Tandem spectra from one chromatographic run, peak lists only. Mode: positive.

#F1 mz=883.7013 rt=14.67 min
mass = [158.9659, 226.9511, 237.0798, 772.6795, 881.7045, 883.7003];
height = [2, 2, 5, 2, 43, 100];

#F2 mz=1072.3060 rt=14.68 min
mass = [266.9989, 281.0511, 341.0176, 342.0174, 355.0695, 356.0698, 357.0672, 371.1006, 429.0878, 430.0878];
height = [15, 33, 41, 11, 100, 31, 17, 23, 26, 13];

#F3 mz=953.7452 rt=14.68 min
mass = [193.0568, 194.0535, 200.9518, 297.2971, 445.3348, 529.4300, 530.4273, 949.8220, 950.8262, 953.7431];
height = [2, 1, 3, 3, 1, 2, 1, 2, 2, 100];

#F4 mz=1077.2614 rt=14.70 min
mass = [266.9994, 281.0508, 341.0174, 342.0178, 355.0691, 356.0697, 357.0672, 371.1002, 429.0879, 1077.2604];
height = [15, 33, 44, 14, 100, 41, 25, 26, 30, 67];

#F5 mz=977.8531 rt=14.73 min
mass = [200.9529, 226.9528, 237.0816, 938.8632, 939.8622, 940.8594, 973.7134, 977.8522];
height = [3, 3, 2, 5, 3, 3, 3, 100];

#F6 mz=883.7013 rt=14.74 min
mass = [200.9541, 237.0798, 238.0800, 770.6830, 783.6833, 881.7036, 883.6999];
height = [2, 3, 2, 2, 1, 37, 100];

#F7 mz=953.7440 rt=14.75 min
mass = [193.0532, 200.9531, 237.0797, 297.2977, 298.3019, 311.3138, 315.3112, 529.4274, 530.4321, 953.7432];
height = [2, 2, 1, 3, 1, 2, 1, 3, 1, 100];

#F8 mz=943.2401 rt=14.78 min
mass = [237.0795, 266.9993, 281.0506, 341.0171, 342.0180, 355.0692, 356.0698, 357.0670, 429.0880, 943.2384];
height = [33, 16, 24, 28, 11, 51, 24, 17, 13, 100];

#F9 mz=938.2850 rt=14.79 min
mass = [237.0794, 266.9990, 281.0507, 341.0169, 342.0176, 355.0692, 356.0696, 357.0668, 371.0995, 429.0873];
height = [49, 19, 31, 48, 14, 100, 28, 16, 12, 23];

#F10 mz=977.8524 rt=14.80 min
mass = [158.9653, 200.9511, 223.0643, 237.0787, 937.8620, 938.8661, 939.8590, 977.8530];
height = [3, 2, 2, 8, 3, 6, 4, 100];

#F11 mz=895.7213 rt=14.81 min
mass = [147.0675, 207.0319, 221.0854, 281.0504, 341.0181, 355.0673, 357.0673, 784.6901, 785.6906, 895.7182];
height = [8, 9, 11, 13, 12, 10, 10, 19, 9, 100];

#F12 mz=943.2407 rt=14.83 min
mass = [237.0799, 266.9995, 281.0511, 341.0175, 342.0184, 355.0697, 356.0700, 357.0675, 429.0879, 943.2395];
height = [28, 11, 18, 23, 9, 46, 20, 15, 11, 100];

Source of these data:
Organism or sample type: Streptomyces
MS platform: Bruker maXis ESI Quadrupole TOF
This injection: extract: methanol, solid phase extraction; medium: YPM agar; material: agar culture extract
Keywords: Streptomyces, Insect-associated
